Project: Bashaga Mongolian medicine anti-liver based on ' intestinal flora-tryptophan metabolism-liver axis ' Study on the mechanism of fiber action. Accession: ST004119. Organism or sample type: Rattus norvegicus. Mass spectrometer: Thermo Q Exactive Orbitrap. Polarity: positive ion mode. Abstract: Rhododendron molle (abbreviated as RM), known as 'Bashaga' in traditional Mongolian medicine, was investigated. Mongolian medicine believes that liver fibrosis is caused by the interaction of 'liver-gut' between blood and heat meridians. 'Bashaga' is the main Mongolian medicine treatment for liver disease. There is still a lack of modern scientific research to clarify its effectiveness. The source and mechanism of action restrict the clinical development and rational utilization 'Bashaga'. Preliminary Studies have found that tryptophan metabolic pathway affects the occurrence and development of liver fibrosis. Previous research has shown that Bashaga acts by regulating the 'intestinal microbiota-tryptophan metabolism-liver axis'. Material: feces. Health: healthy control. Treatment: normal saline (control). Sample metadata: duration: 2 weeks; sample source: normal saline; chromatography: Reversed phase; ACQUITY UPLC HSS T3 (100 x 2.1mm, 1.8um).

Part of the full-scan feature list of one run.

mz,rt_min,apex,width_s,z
451.318,5.19,4.4e5,11,-
437.302,5.19,4.4e5,9,-
584.328,5.19,4.1e5,11,-
200.228,5.19,4.1e5,61,-
598.337,5.19,4.0e5,7,-
415.321,5.19,3.9e5,20,-
431.316,5.19,3.8e5,17,-
485.326,5.19,3.8e5,20,1
154.005,5.19,3.7e5,17,-
427.321,5.19,3.5e5,17,1
473.290,5.19,3.5e5,11,-
602.412,5.19,3.5e5,9,-
172.206,5.19,3.4e5,24,-
306.191,5.19,3.3e5,13,-
225.030,5.19,3.3e5,28,-
364.233,5.19,3.0e5,9,-
425.305,5.19,2.9e5,11,-
278.196,5.19,2.8e5,17,-
321.243,5.19,2.8e5,11,-
220.155,5.19,2.8e5,24,-
164.067,5.19,2.7e5,81,-
547.362,5.19,2.5e5,22,-
385.274,5.19,2.3e5,28,-
201.235,5.19,2.3e5,26,-
545.345,5.19,2.3e5,17,-
130.164,5.19,1.9e5,24,-
336.238,5.19,1.9e5,11,-
379.298,5.19,1.8e5,15,-
547.325,5.19,1.8e5,33,-
225.149,5.19,1.8e5,9,-
463.305,5.19,1.7e5,44,-
137.988,5.19,1.7e5,24,-
365.231,5.19,1.7e5,22,-
118.087,5.19,1.7e5,24,-
409.346,5.19,1.6e5,20,-
421.258,5.19,1.6e5,13,-
205.123,5.19,1.6e5,15,-
533.382,5.19,1.5e5,20,-
503.299,5.19,1.5e5,28,-
144.175,5.19,1.5e5,30,-
379.247,5.19,1.4e5,20,-
422.275,5.19,1.4e5,20,-
116.071,5.19,1.3e5,150,-
251.201,5.19,1.2e5,17,-
167.013,5.23,1.6e6,26,-
300.290,5.23,1.4e6,9,1
389.269,5.23,1.4e6,9,1
426.234,5.23,1.1e6,7,-
258.279,5.23,1.0e6,7,-
125.987,5.23,7.9e5,17,-
138.996,5.23,6.8e5,22,-
487.304,5.23,6.4e5,9,1
297.242,5.23,5.2e5,15,-
369.262,5.23,5.1e5,9,-
441.337,5.23,4.5e5,20,-
413.305,5.23,4.5e5,15,-
151.036,5.23,4.2e5,11,-
445.295,5.23,4.1e5,11,-
489.321,5.23,4.0e5,9,-
455.352,5.23,4.0e5,22,1
499.304,5.23,4.0e5,15,-
431.189,5.23,3.8e5,7,-
307.263,5.23,3.7e5,11,-
411.361,5.23,3.6e5,15,-
473.363,5.23,3.3e5,17,-
517.351,5.23,3.3e5,15,-
397.310,5.23,3.2e5,22,-
533.345,5.23,3.0e5,17,-
403.247,5.23,2.9e5,17,-
467.277,5.23,2.8e5,7,-
437.341,5.23,2.7e5,20,-
417.337,5.23,2.2e5,22,-
469.294,5.23,2.1e5,11,-
503.336,5.23,2.1e5,11,-
485.288,5.23,2.0e5,20,-
413.237,5.23,1.9e5,22,-
189.128,5.23,1.8e5,30,-
390.358,5.23,1.8e5,7,-
287.201,5.23,1.8e5,24,-
407.241,5.23,1.7e5,15,-
430.263,5.23,1.6e5,13,-
489.283,5.23,1.3e5,15,-
208.061,5.23,1.3e5,13,-
431.278,5.23,1.2e5,13,-
435.326,5.23,1.2e5,30,-
497.325,5.23,1.2e5,15,-
125.060,5.23,1.0e5,17,-
275.201,5.26,2.1e6,11,1
135.117,5.26,1.5e6,11,-
243.211,5.26,1.3e6,11,1
321.258,5.26,1.3e6,9,1
175.148,5.26,1.3e6,11,-
247.169,5.26,1.2e6,11,1
207.138,5.26,1.2e6,9,-
189.164,5.26,1.1e6,11,-
215.180,5.26,7.2e5,11,-
289.216,5.26,7.1e5,13,-
141.959,5.26,7.0e5,22,-
133.101,5.26,7.0e5,11,-
203.180,5.26,6.9e5,13,-
149.133,5.26,6.8e5,11,-
147.117,5.26,6.6e5,11,-
490.247,5.26,6.4e5,9,-
181.122,5.26,6.4e5,11,-
229.195,5.26,6.3e5,13,-
261.185,5.26,5.6e5,13,-
195.138,5.26,5.4e5,11,-
119.086,5.26,4.9e5,11,-
475.341,5.26,4.7e5,11,-
121.102,5.26,4.5e5,11,-
163.148,5.26,4.3e5,13,-
105.070,5.26,4.0e5,13,-
201.164,5.26,3.9e5,13,-
107.086,5.26,3.5e5,7,-
257.226,5.26,3.4e5,13,-
145.101,5.26,3.4e5,15,-
301.216,5.26,3.3e5,11,-
501.320,5.26,3.3e5,15,-
159.117,5.26,2.8e5,20,-
173.133,5.26,2.5e5,17,-
217.195,5.26,2.5e5,13,-
185.133,5.26,2.5e5,9,-
177.128,5.26,2.4e5,11,-
111.541,5.26,2.4e5,44,-
169.123,5.26,2.2e5,13,-
151.112,5.26,1.6e5,15,-
263.237,5.26,1.1e5,20,-
357.261,5.30,1.2e6,13,-
447.219,5.30,1.0e6,9,-
488.246,5.30,1.0e6,9,-
118.066,5.30,9.7e5,15,-
487.238,5.30,8.1e5,9,-
233.154,5.30,4.7e5,13,-
203.143,5.30,4.3e5,15,-
281.248,5.30,4.1e5,11,-
187.148,5.30,3.4e5,13,-
193.123,5.30,2.9e5,22,-
167.107,5.30,2.4e5,17,-
299.258,5.30,1.7e5,15,-
291.232,5.30,1.7e5,17,-
263.201,5.30,1.1e5,22,-
211.133,5.30,1.1e5,44,-
158.154,5.33,9.7e5,9,-
279.232,5.33,9.3e5,20,-
399.326,5.33,3.7e5,11,-
223.169,5.33,3.5e5,11,-
319.190,5.33,2.6e5,11,-
381.316,5.33,2.4e5,11,-
205.159,5.33,2.1e5,17,-
109.102,5.33,1.6e5,37,-
455.316,5.37,1.2e6,11,1
407.327,5.37,8.2e5,7,-
617.331,5.37,7.4e5,11,1
658.328,5.37,7.0e5,7,-
425.341,5.37,6.1e5,11,-
177.164,5.37,4.9e5,11,-
309.242,5.37,3.9e5,13,-
746.416,5.37,3.5e5,11,-
457.296,5.37,3.2e5,9,-
445.331,5.37,3.0e5,24,-
367.246,5.37,2.5e5,17,-
387.290,5.37,2.0e5,9,-
457.368,5.37,2.0e5,37,-
411.272,5.37,1.2e5,11,-
225.149,5.41,1.0e6,7,-
318.159,5.41,9.5e5,7,-
305.186,5.41,7.6e5,9,-
443.352,5.41,4.6e5,9,-
613.360,5.41,3.7e5,7,-
293.186,5.41,2.3e5,7,-
328.285,5.41,1.8e5,11,-
563.340,5.41,1.4e5,15,-
278.220,5.41,1.1e5,9,-
170.469,5.44,1.1e5,22,-
473.326,5.48,1.4e6,13,1
330.300,5.48,1.4e6,9,-
558.385,5.48,1.1e6,15,1
249.185,5.48,4.5e5,11,-
281.211,5.48,3.6e5,15,-
541.359,5.48,1.8e5,11,-
127.051,5.48,1.1e5,85,-
300.290,5.52,1.9e6,9,1
286.274,5.55,1.4e6,15,1
277.180,5.55,8.6e5,9,-
156.121,5.55,8.5e5,76,-
501.321,5.55,5.0e5,11,1
262.144,5.55,3.7e5,7,-
466.336,5.55,2.8e5,9,-
281.175,5.55,2.0e5,9,-
258.280,5.55,1.5e5,11,-
449.327,5.55,1.5e5,13,-
128.089,5.55,1.2e5,20,-
107.086,5.59,9.2e5,13,-
450.406,5.59,9.0e5,9,-
443.289,5.59,5.7e5,9,-
475.252,5.59,5.3e5,9,-
403.296,5.59,4.8e5,9,1
132.081,5.59,4.1e5,13,-
309.206,5.59,2.1e5,11,-
425.275,5.59,1.6e5,11,-
